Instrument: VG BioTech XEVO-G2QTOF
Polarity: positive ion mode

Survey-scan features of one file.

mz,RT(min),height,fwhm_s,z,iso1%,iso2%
241.888,12.84,6.0e2,1,-,-,-
113.017,12.84,3.7e2,0,-,-,-
300.893,12.84,4.5e2,1,-,-,-
224.986,12.85,3.8e2,1,-,-,-
183.987,12.85,4.3e2,1,-,-,-
97.969,12.85,4.0e2,3,-,-,-
183.959,12.85,3.4e2,0,-,-,-
154.965,12.85,4.0e2,1,-,-,-
138.996,12.86,3.6e2,4,-,-,-
199.990,12.86,6.0e2,1,-,-,-
180.990,12.86,4.9e2,2,-,-,-
96.961,12.86,4.7e2,1,-,-,-
179.999,12.86,3.4e2,2,-,-,-
156.967,12.86,3.1e2,3,-,-,-
153.011,12.86,7.5e2,1,-,-,-
110.521,12.87,7.0e2,3,-,-,-
154.968,12.87,4.5e2,2,-,-,-
186.983,12.87,3.4e2,1,-,-,-
137.962,12.87,6.8e2,1,-,-,-
172.955,12.87,7.4e2,1,-,-,-
137.987,12.87,3.5e2,1,-,-,-
158.001,12.87,3.4e2,5,-,-,-
274.860,12.87,3.5e2,1,-,-,-
341.812,12.88,5.3e2,0,-,-,-
256.920,12.88,5.1e2,1,-,-,-
255.917,12.88,5.5e2,2,-,-,-
284.910,12.88,9.2e2,3,-,-,-
313.813,12.88,8.6e2,2,-,-,-
199.975,12.88,5.2e2,1,-,-,-
259.887,12.88,5.0e2,2,-,-,-
256.911,12.89,7.9e2,1,-,-,-
217.857,12.89,3.5e2,2,-,-,-
139.984,12.89,4.1e2,1,-,-,-
353.833,12.90,8.2e2,1,-,-,-
283.915,12.90,6.0e2,1,-,-,-
396.740,12.90,4.7e2,1,-,-,-
274.857,12.90,4.6e2,3,-,-,-
249.911,12.90,4.1e2,1,-,-,-
252.921,12.90,3.4e2,3,-,-,-
243.883,12.90,4.9e2,2,-,-,-
355.839,12.90,3.6e2,2,-,-,-
341.808,12.90,9.0e2,2,1,30,-
154.965,12.90,4.6e2,1,-,-,-
283.910,12.90,8.7e2,1,-,-,-
199.989,12.90,7.3e2,1,-,-,-
255.913,12.90,5.9e2,2,-,-,-
243.888,12.90,5.0e2,1,-,-,-
149.988,12.90,3.7e2,2,-,-,-
239.890,12.91,5.5e2,1,-,-,-
341.814,12.91,5.5e2,1,-,-,-
217.863,12.91,4.0e2,2,-,-,-
137.964,12.91,4.8e2,1,-,-,-
280.918,12.91,4.5e2,2,-,-,-
184.958,12.91,3.4e2,3,-,-,-
167.985,12.91,3.4e2,1,-,-,-
112.020,12.92,6.9e2,1,-,-,-
184.962,12.92,3.4e2,1,-,-,-
303.884,12.92,5.2e2,1,-,-,-
284.916,12.92,5.8e2,1,-,-,-
154.968,12.92,3.4e2,2,-,-,-
154.966,12.92,4.2e2,1,-,-,-
167.982,12.92,3.3e2,5,-,-,-
139.987,12.92,8.8e2,3,-,-,-
155.993,12.92,3.9e2,2,-,-,-
142.963,12.92,3.6e2,1,-,-,-
186.982,12.93,3.6e2,1,-,-,-
176.975,12.93,3.6e2,1,-,-,-
227.983,12.93,3.4e2,1,-,-,-
97.966,12.93,3.4e2,1,-,-,-
283.910,12.94,4.3e2,1,-,-,-
128.972,12.94,3.7e2,2,-,-,-
110.521,12.94,5.8e2,3,-,-,-
167.994,12.94,4.2e2,1,-,-,-
303.885,12.94,6.2e2,1,-,-,-
112.955,12.94,3.9e2,2,-,-,-
90.508,12.94,3.5e2,3,-,-,-
275.886,12.94,4.4e2,1,-,-,-
200.999,12.94,3.2e2,1,-,-,-
138.995,12.95,5.8e2,3,-,-,-
227.980,12.95,3.6e2,1,-,-,-
147.970,12.95,8.0e2,2,-,-,-
156.966,12.95,9.3e2,6,-,-,-
303.880,12.95,6.3e2,2,-,-,-
141.982,12.95,3.9e2,4,-,-,-
137.987,12.96,6.7e2,5,-,-,-
287.892,12.96,3.7e2,0,-,-,-
187.958,12.96,5.3e2,3,-,-,-
254.919,12.96,4.3e2,1,-,-,-
153.010,12.96,8.7e2,3,-,-,-
184.965,12.96,4.0e2,1,-,-,-
127.967,12.96,3.9e2,1,-,-,-
200.995,12.96,3.6e2,4,-,-,-
200.991,12.97,4.0e2,1,-,-,-
227.986,12.97,3.9e2,1,-,-,-
147.967,12.97,3.7e2,1,-,-,-
254.914,12.97,3.9e2,3,-,-,-
494.808,12.97,3.3e2,4,-,-,-
195.994,12.97,5.6e2,7,-,-,-
110.522,12.97,4.1e2,4,-,-,-
90.507,12.97,3.2e2,0,-,-,-
183.989,12.97,7.2e2,3,-,-,-
182.964,12.97,4.9e2,3,-,-,-
141.982,12.97,4.4e2,4,-,-,-
276.894,12.97,3.8e2,1,-,-,-
128.971,12.98,5.2e2,7,-,-,-
172.997,12.98,3.4e2,3,-,-,-
241.891,12.98,3.3e2,2,-,-,-
126.954,12.98,3.6e2,2,-,-,-
165.983,12.98,3.9e2,2,1,18,-
147.971,13.00,9.2e2,3,-,-,-
170.002,13.00,3.4e2,2,-,-,-
303.882,13.00,9.5e2,3,-,-,-
453.781,13.01,6.4e2,3,-,-,-
127.968,13.01,4.1e2,3,-,-,-
138.993,13.01,3.3e2,3,-,-,-
287.889,13.01,5.2e2,2,-,-,-
187.958,13.01,4.3e2,1,-,-,-
170.976,13.01,3.2e2,1,-,-,-
170.980,13.01,3.9e2,2,-,-,-
299.911,13.01,3.7e2,2,-,-,-
183.990,13.01,7.5e2,1,-,-,-
275.886,13.01,5.6e2,4,-,-,-
246.859,13.01,3.2e2,1,-,-,-
200.998,13.01,4.0e2,1,-,-,-
112.955,13.02,5.3e2,4,-,-,-
287.893,13.02,4.1e2,1,-,-,-
408.792,13.02,3.5e2,3,-,-,-
153.012,13.02,9.2e2,2,-,-,-
142.961,13.02,4.4e2,5,-,-,-
184.958,13.02,3.6e2,1,-,-,-
139.967,13.02,3.4e2,1,-,-,-
172.958,13.02,5.2e2,1,-,-,-
140.994,13.02,3.7e2,0,-,-,-
282.913,13.02,3.2e2,1,-,-,-
303.886,13.03,7.9e2,1,-,-,-
453.789,13.03,6.5e2,2,-,-,-
112.957,13.03,5.6e2,2,-,-,-
494.814,13.03,3.4e2,1,-,-,-
98.512,13.03,3.3e2,1,-,-,-
227.982,13.03,4.2e2,2,-,-,-
147.970,13.03,5.9e2,1,-,-,-
139.985,13.03,4.4e2,1,-,-,-
152.995,13.03,4.0e2,1,-,-,-
282.917,13.04,3.7e2,0,-,-,-
183.987,13.04,6.2e2,9,-,-,-
117.935,13.04,5.4e2,4,-,-,-
303.882,13.04,7.1e2,4,-,-,-
169.997,13.04,3.7e2,1,-,-,-
184.961,13.04,5.3e2,1,-,-,-
282.915,13.05,3.7e2,1,-,-,-
180.993,13.05,4.3e2,2,-,-,-
246.865,13.05,6.0e2,1,-,-,-
139.987,13.05,4.4e2,3,-,-,-
223.989,13.06,4.2e2,0,-,-,-
127.967,13.06,3.6e2,2,-,-,-
126.973,13.06,4.0e2,2,-,-,-
246.860,13.06,3.3e2,2,-,-,-
276.897,13.06,5.4e2,6,-,-,-
141.983,13.06,4.6e2,1,-,-,-
182.961,13.06,4.3e2,4,-,-,-
275.890,13.06,3.9e2,3,-,-,-
408.786,13.06,3.4e2,2,1,29,-
153.012,13.07,5.4e2,2,-,-,-
167.983,13.07,4.2e2,1,-,-,-
155.993,13.07,3.4e2,1,-,-,-
180.989,13.07,5.7e2,9,-,-,-
137.988,13.08,4.5e2,1,-,-,-
453.787,13.08,7.7e2,1,-,-,-
112.018,13.08,3.3e2,2,-,-,-
147.973,13.08,4.1e2,1,-,-,-
111.986,13.09,8.8e2,1,-,-,-
287.889,13.09,6.3e2,1,-,-,-
126.972,13.09,5.1e2,1,-,-,-
126.956,13.09,3.3e2,1,-,-,-
139.963,13.09,5.7e2,7,-,-,-
494.809,13.09,3.4e2,2,-,-,-
453.777,13.09,4.8e2,1,-,-,-
182.958,13.10,4.8e2,1,-,-,-
114.970,13.10,3.3e2,3,-,-,-
187.959,13.10,4.5e2,2,-,-,-
155.996,13.10,3.2e2,2,-,-,-
145.930,13.10,7.0e2,4,-,-,-
128.971,13.10,3.2e2,3,-,-,-
142.960,13.10,4.8e2,3,-,-,-
154.970,13.10,3.3e2,1,-,-,-
287.885,13.10,4.4e2,1,-,-,-
241.888,13.10,4.2e2,3,1,22,-
453.795,13.10,3.5e2,1,-,-,-
172.958,13.10,3.4e2,2,-,-,-
304.891,13.10,4.0e2,3,-,-,-
275.894,13.11,3.5e2,1,-,-,-
276.894,13.11,5.8e2,1,-,-,-
156.989,13.11,3.2e2,1,-,-,-
127.967,13.12,3.6e2,0,-,-,-
303.884,13.12,6.0e2,3,-,-,-
180.990,13.12,6.5e2,3,-,-,-
276.901,13.12,3.6e2,1,-,-,-
241.884,13.13,5.3e2,1,-,-,-
89.507,13.13,8.7e2,4,1,9,13
187.956,13.13,4.6e2,2,-,-,-
139.986,13.13,3.4e2,2,-,-,-
184.961,13.14,4.0e2,3,-,-,-
112.017,13.14,3.5e2,1,-,-,-
275.888,13.14,3.9e2,1,-,-,-
172.955,13.14,3.5e2,3,-,-,-
453.788,13.15,5.3e2,2,-,-,-
142.963,13.15,3.8e2,1,-,-,-
303.882,13.16,6.3e2,6,-,-,-
131.971,13.16,3.3e2,1,-,-,-
141.980,13.17,4.2e2,1,-,-,-
453.776,13.17,4.2e2,2,-,-,-
187.959,13.17,3.6e2,1,-,-,-
126.955,13.17,3.3e2,2,-,-,-
154.966,13.17,3.4e2,1,-,-,-
112.017,13.17,3.3e2,1,-,-,-
111.967,13.17,3.6e2,1,-,-,-
408.788,13.17,3.6e2,1,-,-,-
287.887,13.17,5.6e2,2,-,-,-
98.512,13.18,3.4e2,1,-,-,-
141.983,13.18,3.2e2,3,-,-,-
241.884,13.18,3.9e2,2,-,-,-
117.938,13.18,3.9e2,1,-,-,-
276.899,13.18,3.8e2,1,-,-,-
153.009,13.19,3.5e2,1,-,-,-
112.019,13.19,3.4e2,1,-,-,-
187.955,13.19,4.4e2,1,-,-,-
126.955,13.20,3.5e2,1,-,-,-
180.988,13.20,3.3e2,2,-,-,-
154.965,13.20,3.7e2,1,-,-,-
246.860,13.20,4.1e2,2,-,-,-
187.960,13.21,4.5e2,1,-,-,-
195.993,13.21,4.5e2,2,-,-,-
303.889,13.21,3.7e2,1,-,-,-
126.971,13.21,3.2e2,4,-,-,-
114.972,13.21,3.3e2,1,-,-,-
453.782,13.22,5.6e2,4,-,-,-
199.986,13.22,7.4e2,1,-,-,-
276.896,13.22,5.3e2,2,-,-,-
183.983,13.22,3.4e2,1,-,-,-
112.955,13.22,3.4e2,1,-,-,-
303.879,13.22,3.4e2,1,-,-,-
159.969,13.23,5.1e2,3,-,-,-
182.959,13.23,4.3e2,1,-,-,-
142.962,13.23,5.3e2,6,-,-,-
193.929,13.23,3.2e2,1,-,-,-
159.962,13.24,6.7e2,1,-,-,-
156.963,13.24,7.1e2,0,1,7,-
246.863,13.24,4.2e2,2,-,-,-
241.887,13.24,3.2e2,1,-,-,-
195.995,13.24,4.2e2,2,-,-,-
159.965,13.24,7.9e2,2,-,-,-
143.959,13.25,4.5e2,1,-,-,-
199.989,13.25,7.0e2,3,-,-,-
114.969,13.25,3.6e2,1,-,-,-
276.892,13.25,3.3e2,2,-,-,-
156.966,13.26,5.5e2,2,1,11,-
183.987,13.27,5.0e2,4,-,-,-
159.963,13.28,6.2e2,1,-,-,-
184.979,13.28,4.2e2,1,1,6,-
186.984,13.28,3.5e2,1,-,-,-
258.892,13.28,5.3e2,1,-,-,-
184.985,13.28,5.5e2,1,-,-,-
154.966,13.28,3.7e2,1,-,-,-
112.017,13.29,3.4e2,1,-,-,-
258.885,13.29,7.1e2,3,-,-,-
453.783,13.29,4.8e2,4,-,-,-
276.897,13.29,3.6e2,3,-,-,-
114.969,13.29,3.2e2,2,-,-,-
159.966,13.30,7.1e2,3,-,-,-
182.962,13.30,4.6e2,0,-,-,-
199.987,13.31,5.9e2,5,-,-,-
117.935,13.31,4.9e2,2,-,-,-
143.959,13.31,4.4e2,1,-,-,-
139.961,13.32,4.4e2,1,-,-,-
163.942,13.32,4.0e2,2,-,-,-
111.021,13.33,3.3e2,1,-,-,-
258.889,13.34,5.8e2,1,-,-,-
183.988,13.34,3.9e2,2,-,-,-
159.964,13.34,4.9e2,1,-,-,-
159.968,13.34,7.3e2,3,-,-,-
184.988,13.34,6.3e2,1,-,-,-
258.886,13.35,7.4e2,3,-,-,-
246.860,13.35,3.1e2,1,-,-,-
163.940,13.36,6.8e2,1,-,-,-
182.962,13.36,4.1e2,2,-,-,-
180.990,13.36,3.2e2,2,-,-,-
118.942,13.37,4.0e2,1,-,-,-
184.987,13.37,5.3e2,1,1,17,-
142.961,13.38,5.5e2,2,-,-,-
303.883,13.39,3.5e2,2,1,26,-
97.971,13.39,6.7e2,1,-,-,-
145.928,13.39,4.5e2,1,-,-,-
184.983,13.39,4.8e2,0,-,-,-
118.943,13.40,3.9e2,4,-,-,-
182.962,13.40,3.2e2,4,-,-,-
199.990,13.40,3.7e2,3,-,-,-
199.986,13.40,4.1e2,1,-,-,-
142.960,13.41,6.2e2,1,-,-,-
184.986,13.41,7.7e2,4,-,-,-
258.887,13.41,6.7e2,2,-,-,-
117.935,13.41,5.8e2,1,-,-,-
156.963,13.41,4.4e2,1,-,-,-
117.938,13.43,4.4e2,3,-,-,-
111.021,13.43,3.4e2,1,-,-,-
117.934,13.44,4.3e2,2,-,-,-
139.963,13.44,4.9e2,2,-,-,-
169.979,13.44,7.6e2,3,-,-,-
145.930,13.45,7.4e2,3,-,-,-
97.971,13.46,6.1e2,1,-,-,-
258.885,13.46,4.4e2,2,-,-,-
145.927,13.46,3.6e2,1,-,-,-
187.962,13.47,3.2e2,0,-,-,-
199.990,13.47,3.9e2,1,-,-,-
241.885,13.47,3.3e2,1,-,-,-
156.967,13.48,3.5e2,5,-,-,-
118.941,13.48,5.0e2,1,-,-,-
139.963,13.48,4.9e2,3,-,-,-
163.940,13.49,6.6e2,4,-,-,-
258.890,13.49,4.4e2,1,1,26,-
145.927,13.49,3.7e2,2,-,-,-
187.962,13.49,3.4e2,3,-,-,-
97.969,13.49,6.4e2,7,-,-,-
180.991,13.49,4.1e2,2,-,-,-
143.959,13.52,4.8e2,5,-,-,-
163.939,13.52,6.6e2,3,-,-,-
139.986,13.52,3.3e2,2,-,-,-
117.936,13.53,4.0e2,4,-,-,-
184.988,13.53,5.6e2,4,-,-,-
199.989,13.54,3.9e2,1,-,-,-
118.944,13.54,6.8e2,2,-,-,-
145.929,13.54,4.3e2,1,-,-,-
163.941,13.56,7.4e2,1,1,19,-
145.931,13.56,6.4e2,3,-,-,-
139.965,13.56,5.2e2,1,-,-,-
184.984,13.58,5.0e2,0,-,-,-
117.935,13.58,6.5e2,2,-,-,-
187.961,13.58,3.2e2,2,-,-,-
187.964,13.61,3.2e2,1,-,-,-
117.938,13.61,3.5e2,1,-,-,-
258.889,13.62,4.1e2,2,-,-,-
187.959,13.62,4.2e2,2,-,-,-
145.929,13.64,6.2e2,1,-,-,-
142.961,13.64,4.4e2,8,-,-,-
145.931,13.66,3.9e2,2,-,-,-
97.967,13.67,5.4e2,2,-,-,-
169.977,13.67,4.1e2,2,-,-,-
145.930,13.69,4.5e2,1,-,-,-
182.963,13.70,4.0e2,1,-,-,-
142.964,13.70,4.4e2,1,-,-,-
159.965,13.70,3.2e2,1,-,-,-
154.993,13.70,4.0e2,1,-,-,-
154.990,13.72,5.3e2,1,-,-,-
96.962,13.72,3.2e2,0,-,-,-
97.967,13.72,3.2e2,1,-,-,-
184.985,13.73,5.7e2,4,-,-,-
117.936,13.74,5.0e2,1,-,-,-
142.960,13.75,3.6e2,6,-,-,-
187.960,13.75,3.2e2,1,-,-,-
146.937,13.76,3.2e2,1,-,-,-
97.967,13.77,3.6e2,1,-,-,-
187.963,13.77,4.6e2,1,-,-,-
159.968,13.78,8.0e2,6,-,-,-
184.983,13.78,3.3e2,2,-,-,-
169.978,13.79,3.5e2,0,-,-,-
143.960,13.80,5.1e2,3,-,-,-
97.970,13.80,5.0e2,2,-,-,-
159.972,13.80,4.7e2,1,-,-,-
117.935,13.81,5.0e2,1,-,-,-
154.993,13.82,4.1e2,1,-,-,-
187.966,13.82,3.9e2,0,-,-,-
184.984,13.82,4.1e2,1,-,-,-
140.996,13.82,3.2e2,0,-,-,-
139.963,13.83,4.6e2,1,-,-,-
258.887,13.84,3.3e2,2,-,-,-
187.966,13.84,3.2e2,2,-,-,-
117.936,13.84,3.7e2,2,-,-,-
142.960,13.84,3.5e2,1,-,-,-
139.963,13.85,4.0e2,1,-,-,-
169.976,13.85,3.3e2,1,-,-,-
142.964,13.85,4.7e2,1,-,-,-
142.960,13.87,4.0e2,1,-,-,-
235.876,13.87,3.1e2,1,-,-,-
187.964,13.88,4.5e2,4,-,-,-
184.986,13.88,4.3e2,5,-,-,-
97.969,13.88,3.6e2,2,-,-,-
154.988,13.89,3.8e2,3,-,-,-
117.938,13.90,3.3e2,1,-,-,-
164.948,13.92,3.3e2,1,-,-,-
146.937,13.92,3.2e2,2,-,-,-
143.959,13.94,5.0e2,5,-,-,-
146.938,13.94,3.6e2,1,-,-,-
117.935,13.95,4.2e2,5,-,-,-
145.930,13.96,6.3e2,2,-,-,-
142.961,13.96,3.6e2,1,-,-,-
97.968,13.96,3.5e2,3,-,-,-
107.951,13.98,3.3e2,1,-,-,-
145.934,14.01,3.6e2,1,-,-,-
159.969,14.01,7.3e2,0,-,-,-
142.959,14.04,3.4e2,3,-,-,-
143.958,14.05,4.5e2,1,1,15,-
